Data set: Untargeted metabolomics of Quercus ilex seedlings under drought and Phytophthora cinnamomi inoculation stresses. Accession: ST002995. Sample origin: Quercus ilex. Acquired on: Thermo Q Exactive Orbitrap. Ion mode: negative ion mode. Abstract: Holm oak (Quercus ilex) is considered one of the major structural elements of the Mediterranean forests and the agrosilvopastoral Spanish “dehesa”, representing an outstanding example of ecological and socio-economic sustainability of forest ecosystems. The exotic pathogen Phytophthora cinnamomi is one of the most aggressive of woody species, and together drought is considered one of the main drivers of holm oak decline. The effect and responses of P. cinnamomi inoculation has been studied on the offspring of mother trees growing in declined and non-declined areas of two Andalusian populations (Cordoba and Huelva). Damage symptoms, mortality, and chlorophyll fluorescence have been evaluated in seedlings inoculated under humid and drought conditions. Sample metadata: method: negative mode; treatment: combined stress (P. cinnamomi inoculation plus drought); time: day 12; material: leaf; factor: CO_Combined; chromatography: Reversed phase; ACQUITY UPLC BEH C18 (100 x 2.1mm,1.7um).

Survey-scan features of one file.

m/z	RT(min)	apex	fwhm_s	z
519.1713	6.09	2.7e6	3	1
523.2391	6.09	2.4e6	6	1
547.2391	6.09	1.9e6	3	1
355.1032	6.09	1.4e6	3	1
393.1190	6.09	8.3e5	4	-
501.1956	6.10	5.9e6	3	1
485.1796	6.10	1.3e6	3	1
445.2078	6.10	9.5e5	3	1
423.0908	6.10	9.4e5	3	-
515.1762	6.10	9.1e5	3	1
447.1872	6.10	8.6e5	5	1
503.1404	6.11	8.4e5	3	1
678.4053	6.11	5.4e6	3	1
600.3895	6.11	5.1e6	3	1
447.0930	6.11	4.0e6	3	1
112.9816	6.11	2.7e6	5	-
375.1657	6.12	3.8e6	3	1
662.3897	6.12	2.9e6	3	1
696.3639	6.12	2.7e6	3	1
125.0242	6.12	2.4e6	202	-
651.0963	6.12	2.3e6	3	1
727.0914	6.12	2.1e6	3	1
567.2081	6.12	1.5e6	3	1
627.4084	6.12	1.5e6	3	1
682.3482	6.12	1.4e6	3	1
627.0992	6.12	1.0e6	3	-
361.1501	6.12	9.8e5	3	1
113.9887	6.12	7.7e6	11	-
665.0910	6.12	2.0e6	3	1
443.1535	6.12	9.6e5	3	1
567.2655	6.13	7.8e6	4	1
214.1448	6.13	2.5e6	3	1
541.1745	6.13	1.2e6	3	1
601.2303	6.13	7.9e5	3	1
635.2535	6.13	7.8e5	3	1
537.2549	6.13	3.6e6	3	1
643.1300	6.13	1.4e6	3	1
597.1798	6.14	7.9e5	4	1
429.1763	6.14	6.7e6	3	1
635.1954	6.14	2.1e6	3	1
481.1688	6.14	1.4e6	3	1
625.2132	6.14	7.5e5	3	1
521.2024	6.15	3.6e6	3	1
413.1815	6.15	2.6e6	3	1
449.1090	6.15	1.5e6	3	1
603.2446	6.15	1.2e6	3	1
130.9440	6.15	2.9e6	3	-
649.2498	6.15	1.0e6	3	1
605.1661	6.16	3.0e6	4	1
441.1975	6.16	2.3e6	3	1
567.0806	6.16	2.2e6	3	1
465.1188	6.16	1.9e6	3	1
471.1061	6.16	1.6e6	3	1
553.0651	6.16	1.0e6	3	1
498.1253	6.16	9.0e5	3	1
273.0765	6.16	8.8e5	3	1
477.1036	6.16	7.7e5	3	1
533.1062	6.17	3.4e6	3	1
511.1427	6.17	8.5e5	3	-
525.1607	6.17	7.6e5	3	-
445.1689	6.17	4.0e6	4	1
429.1533	6.17	1.4e6	3	1
655.1278	6.17	1.4e6	2	1
609.1221	6.17	1.2e6	3	1
457.1114	6.18	4.5e6	3	1
227.0706	6.18	3.2e6	3	1
403.1145	6.18	2.1e6	3	1
89.0244	6.18	1.5e6	39	-
521.0749	6.18	1.1e6	2	1
452.1195	6.18	1.0e6	3	1
571.2180	6.18	8.2e6	3	1
425.1008	6.18	4.3e6	3	1
157.0868	6.18	2.1e6	3	-
639.2057	6.18	8.5e5	3	1
473.1663	6.19	4.7e6	3	1
487.1010	6.19	3.8e6	3	-
343.1395	6.19	3.4e6	3	1
617.2238	6.19	1.5e6	3	1
475.2180	6.19	9.9e5	3	1
469.1923	6.19	4.7e6	3	1
461.1451	6.19	2.5e6	3	1
537.1793	6.19	1.0e6	3	1
225.0770	6.19	8.5e5	3	-
379.1973	6.20	1.5e6	3	1
563.2336	6.20	1.2e6	3	1
174.9559	6.21	8.0e6	32	-
505.0988	6.21	7.4e6	3	1
501.1433	6.21	2.6e6	3	1
432.1867	6.21	2.5e6	3	1
537.1976	6.21	1.5e6	6	1
507.1869	6.21	1.5e6	3	1
419.2285	6.21	1.4e6	3	1
535.1560	6.21	1.2e6	3	1
505.1702	6.21	1.2e6	3	1
521.1655	6.21	1.1e6	3	1
514.1138	6.21	8.4e5	3	-
103.8012	6.21	8.0e5	3	-
130.9440	6.21	6.0e6	7	-
541.1839	6.21	1.3e6	3	-
487.1277	6.21	1.2e6	3	1
603.1848	6.22	3.4e6	3	1
509.2236	6.22	3.3e6	6	1
249.0800	6.22	2.8e6	3	1
921.4122	6.22	1.5e6	3	1
397.1499	6.22	1.3e6	3	1
573.3278	6.22	1.2e6	3	1
599.2342	6.22	1.1e6	4	1
461.2028	6.22	8.4e5	3	-
203.1288	6.22	8.8e6	3	1
507.2076	6.22	6.1e6	3	1
503.1770	6.22	5.6e6	3	1
619.2004	6.22	5.4e6	4	1
461.1089	6.22	1.5e6	3	-
271.1163	6.22	1.2e6	3	-
517.1555	6.22	9.2e5	3	1
808.5917	6.22	8.8e5	3	1
529.1894	6.22	8.3e5	3	1
575.2340	6.22	8.3e5	4	-
131.9442	6.22	7.7e5	8	-
78.9589	6.23	2.2e6	2	-
449.1666	6.23	1.5e6	3	-
375.1656	6.23	1.3e6	4	1
511.1638	6.23	8.0e5	3	1
601.2132	6.24	4.7e6	3	1
533.1872	6.24	1.5e6	3	1
495.1714	6.24	7.9e5	3	-
495.1298	6.24	2.5e6	5	1
89.0243	6.24	1.5e6	20	-
433.1138	6.24	1.5e6	5	1
481.1724	6.24	1.3e6	5	1
539.2132	6.25	4.3e6	3	1
613.1195	6.25	4.2e6	3	1
485.1276	6.25	2.1e6	3	1
515.0802	6.25	1.7e6	3	1
561.2162	6.25	1.1e6	3	1
545.0698	6.25	8.3e5	3	1
607.2006	6.25	1.3e6	3	1
561.0858	6.25	1.3e6	3	1
595.1643	6.25	8.2e5	2	1
191.0349	6.26	4.9e6	3	1
547.2393	6.26	3.6e6	3	1
615.2271	6.26	1.5e6	3	1
857.3021	6.26	1.4e6	3	1
555.2242	6.26	8.1e5	3	-
511.2395	6.26	1.5e6	4	-
625.1198	6.26	1.3e6	3	1
571.1278	6.26	8.7e5	3	1
533.2234	6.27	1.1e6	4	1
617.1321	6.27	1.0e6	3	1
697.1018	6.27	9.2e5	3	1
421.1290	6.27	7.9e5	3	1
597.1823	6.27	4.5e6	3	1
583.1091	6.27	3.8e6	3	1
665.1700	6.27	1.9e6	3	1
145.0869	6.28	2.3e6	5	-
605.2426	6.28	2.0e6	3	1
635.2319	6.28	9.5e5	3	1
211.0975	6.28	7.5e5	3	-
497.1663	6.28	2.2e6	7	-
463.1817	6.28	8.0e5	3	-
347.1708	6.29	1.2e6	3	1
387.0907	6.29	7.6e5	3	-
459.1296	6.29	5.0e6	3	1
297.0761	6.29	7.5e5	3	-
573.1222	6.30	3.7e6	3	1
501.1956	6.30	1.4e6	4	1
507.1138	6.31	8.5e6	3	1
591.0968	6.31	5.5e6	3	1
545.0909	6.31	3.2e6	3	1
555.2073	6.31	1.9e6	3	1
955.2150	6.31	1.0e6	3	1
439.2911	6.31	1.2e6	6	-
575.0803	6.31	1.2e6	3	1
507.2781	6.31	1.2e6	5	1
517.1555	6.31	1.1e6	3	1
621.1071	6.31	8.1e5	3	1
449.2027	6.32	1.8e6	4	1
519.1868	6.32	1.8e6	3	1
431.1557	6.32	1.3e6	5	1
512.2031	6.32	1.1e6	3	1
429.1763	6.32	3.5e6	4	1
461.2029	6.32	1.5e6	3	1
204.9462	6.32	1.1e6	3	-
417.0825	6.33	3.8e6	3	1
555.2238	6.33	2.1e6	3	1
491.0830	6.33	2.1e6	3	1
287.1499	6.33	1.4e6	3	1
517.2283	6.33	1.9e6	3	1
563.2342	6.34	1.9e6	3	1
343.1394	6.34	7.9e5	5	-
557.2391	6.34	3.4e6	3	1
487.1610	6.34	1.1e6	3	1
505.1715	6.34	1.0e6	3	1
601.1538	6.34	9.5e5	3	1
787.1724	6.35	3.3e6	3	1
78.9590	6.35	2.6e6	11	-
263.1287	6.35	7.5e5	3	-
745.2710	6.35	1.6e6	3	1
441.1976	6.36	3.1e6	3	1
509.1846	6.36	1.2e6	3	-
461.1452	6.36	9.7e5	3	1
643.1301	6.36	8.3e5	3	1
130.9440	6.36	5.0e6	5	-
467.1685	6.36	1.7e6	3	1
533.1272	6.36	1.6e6	3	1
547.2181	6.36	1.4e6	3	1
365.1813	6.36	1.3e6	3	1
419.1346	6.37	2.5e6	3	1
535.1817	6.37	9.8e5	3	1
232.9443	6.38	1.6e6	53	-
405.1673	6.38	1.2e6	3	1
263.0899	6.38	9.7e5	3	-
241.1081	6.38	6.4e6	3	1
517.1710	6.38	3.4e6	3	1
659.2346	6.38	1.6e6	3	1
517.1913	6.38	1.3e6	3	1
571.2184	6.38	9.8e5	3	1
539.1553	6.39	1.3e6	3	1
174.9559	6.40	6.5e6	3	-
509.1450	6.40	1.3e6	3	1
487.1819	6.40	8.6e5	3	-
533.2234	6.40	1.1e6	3	1
461.0725	6.41	2.6e6	3	1
375.1657	6.41	2.4e6	3	1
512.2032	6.41	2.1e6	4	1
633.2547	6.41	1.4e6	3	1
805.2922	6.41	1.3e6	3	1
254.9263	6.41	9.3e5	19	-
451.2187	6.41	8.2e5	3	1
328.0249	6.41	1.4e6	3	1
501.1613	6.41	9.5e5	3	1
559.2183	6.42	2.7e6	3	1
384.9350	6.42	2.6e6	10	1
451.1397	6.42	1.5e6	3	1
229.0504	6.42	1.3e6	3	1
599.2341	6.42	1.0e6	3	1
527.2339	6.42	8.1e5	3	-
587.2343	6.42	7.4e6	3	1
315.1448	6.42	6.8e6	3	1
577.2114	6.42	8.7e5	17	1
511.2404	6.42	8.5e5	3	1
551.1040	6.42	7.5e5	3	1
387.1447	6.43	3.0e6	3	1
395.1920	6.43	2.8e6	3	1
655.2220	6.43	1.7e6	3	1
615.2285	6.43	1.1e6	3	1
197.9631	6.43	8.3e5	16	-
469.1927	6.43	8.0e5	3	-
501.1380	6.43	1.9e6	3	1
463.1798	6.43	1.5e6	3	1
555.2070	6.43	1.3e6	3	1
485.1276	6.43	1.1e6	3	1
251.0899	6.43	9.0e5	3	-
645.2765	6.44	1.1e6	3	-
547.1819	6.44	9.6e5	3	1
153.0920	6.44	4.3e6	3	1
219.0636	6.44	3.3e6	3	1
287.0570	6.44	1.7e6	3	1
675.2864	6.44	1.5e6	5	1
401.0487	6.45	3.0e6	3	1
485.3344	6.45	1.5e6	3	1
775.2815	6.45	9.7e5	5	1
509.2234	6.46	3.8e6	9	1
475.1608	6.46	8.9e5	3	1
130.9440	6.46	5.0e6	6	-
145.0869	6.46	2.1e6	3	1
525.2183	6.46	1.5e6	3	1
209.0793	6.47	1.3e6	3	-
429.1762	6.47	5.7e6	4	1
367.1525	6.47	1.4e6	3	1
315.0145	6.48	2.6e6	3	1
429.1535	6.48	2.0e6	5	1
547.2390	6.48	1.2e6	6	-
445.1506	6.48	4.8e6	3	1
447.0931	6.48	4.4e6	3	1
559.1431	6.48	2.4e6	2	1
493.2290	6.48	2.1e6	4	1
551.2705	6.48	1.6e6	3	1
461.2392	6.48	1.1e6	4	1
113.9887	6.49	7.0e6	2	-
791.2771	6.49	1.1e6	4	1
499.1798	6.50	8.6e6	3	1
354.2395	6.50	2.1e6	3	1
539.2340	6.50	2.0e6	3	1
505.1716	6.50	1.5e6	3	1
745.2708	6.50	1.4e6	4	1
80.3904	6.50	1.3e6	1	-
295.0433	6.50	8.3e5	3	-
521.2235	6.50	7.9e5	3	1
468.2324	6.50	5.4e6	3	1
443.1557	6.50	3.4e6	3	1
497.2239	6.51	1.0e6	3	-
859.4766	6.51	1.2e6	3	1
843.4624	6.51	8.8e5	3	-
80.3920	6.52	8.9e6	2	-
80.3904	6.52	6.4e6	1	-
181.0505	6.52	4.5e6	3	1
740.4923	6.52	3.3e6	4	-
80.5035	6.52	2.9e6	3	-
80.3908	6.52	6.4e6	3	-
80.5021	6.52	1.9e6	3	-
511.1427	6.52	1.1e6	3	1
795.4327	6.53	3.8e6	4	1
677.4923	6.53	2.6e6	3	1
475.1609	6.53	1.2e6	4	1
471.1296	6.53	8.1e5	3	1
789.4804	6.53	1.4e6	4	1
565.2493	6.53	9.3e5	3	1
965.6539	6.54	1.9e6	2	1
183.1025	6.54	9.0e6	3	1
809.4482	6.54	6.1e6	5	1
741.4959	6.54	1.6e6	4	-
171.1026	6.54	7.6e5	4	-
385.1266	6.55	2.6e6	3	1
377.1191	6.55	1.4e6	3	1
447.1853	6.55	9.9e5	3	1
401.1428	6.55	7.7e5	3	1
309.1317	6.56	6.0e6	3	1
379.1971	6.56	4.8e6	3	1
577.2498	6.56	2.5e6	3	1
407.1085	6.56	8.3e5	3	-
537.1796	6.56	9.8e5	3	1
489.1037	6.57	6.3e6	3	1
415.1971	6.57	4.4e6	3	1
130.9440	6.57	4.2e6	2	-
645.2761	6.57	3.4e6	3	1
483.1853	6.57	2.6e6	4	-
469.1924	6.57	2.0e6	3	1
512.2033	6.58	1.7e6	3	1
407.1710	6.58	9.6e5	3	1
385.1865	6.58	8.7e5	3	1
226.9274	6.59	7.7e5	15	-
571.2392	6.60	5.4e6	3	1
387.1447	6.60	3.3e6	3	1
543.2077	6.60	2.1e6	3	1
501.1379	6.60	2.1e6	3	1
435.2233	6.60	1.9e6	3	1
585.2343	6.60	1.1e6	3	1
271.0611	6.60	1.1e6	3	1
433.1501	6.60	7.7e5	3	1
130.9440	6.60	5.7e6	4	-
601.2498	6.60	1.3e6	4	1
485.1663	6.60	1.0e6	3	1
503.2114	6.60	9.2e5	3	1
449.2028	6.60	8.8e5	6	-
639.2274	6.60	7.8e5	3	1
557.2232	6.61	9.1e5	3	1
559.2180	6.62	2.1e6	4	1
685.2498	6.62	1.7e6	3	1
535.2390	6.62	1.5e6	3	1
197.9631	6.62	8.7e5	15	-
475.2182	6.62	8.5e5	3	1
487.1456	6.62	6.8e6	3	1
164.9568	6.62	6.7e6	15	-
78.9590	6.62	2.6e6	15	-
235.9259	6.62	2.2e6	137	-
615.2444	6.62	2.2e6	3	1
573.2164	6.62	7.9e5	3	1
545.1871	6.63	2.7e6	3	1
254.9263	6.63	1.0e6	15	-
489.1977	6.63	8.8e5	3	1
555.1327	6.63	7.9e5	3	1
461.1089	6.63	2.2e6	3	1
379.1972	6.64	1.9e6	3	-
575.2323	6.64	1.5e6	3	1
649.1530	6.64	1.4e6	3	1
216.9282	6.64	9.4e5	14	-
535.1606	6.65	7.0e6	3	1
455.2133	6.65	3.5e6	3	1
232.9442	6.65	1.7e6	14	-
355.0820	6.65	7.5e5	3	-
273.0768	6.65	7.7e6	3	1
341.0638	6.65	1.4e6	3	1
327.2286	6.65	1.4e6	3	1
529.1922	6.66	4.1e6	3	1
723.1175	6.66	2.6e6	3	1
597.1249	6.66	1.3e6	3	1
597.1796	6.66	1.3e6	3	1
677.1119	6.66	1.3e6	3	1
581.1870	6.66	3.6e6	3	1
605.1651	6.66	1.0e6	3	1
130.9440	6.67	5.6e6	3	-
585.2340	6.67	4.6e6	3	1
463.2186	6.67	1.2e6	3	1
131.9442	6.67	7.9e5	13	-
194.9464	6.67	7.9e5	15	-
491.1923	6.68	1.0e6	3	1
559.2021	6.68	9.9e5	3	1
433.2077	6.68	3.3e6	3	1
567.1141	6.68	1.3e6	3	-
527.2126	6.68	1.0e6	5	1
521.2024	6.68	8.4e5	3	1
543.1708	6.68	8.3e5	3	1
403.0280	6.69	1.7e6	3	1
347.1708	6.69	1.6e6	6	1
531.2233	6.69	1.5e6	3	1
551.2127	6.69	1.3e6	3	1
289.0353	6.69	1.2e6	3	1
601.2134	6.70	6.0e6	3	1
619.2005	6.70	2.6e6	3	1
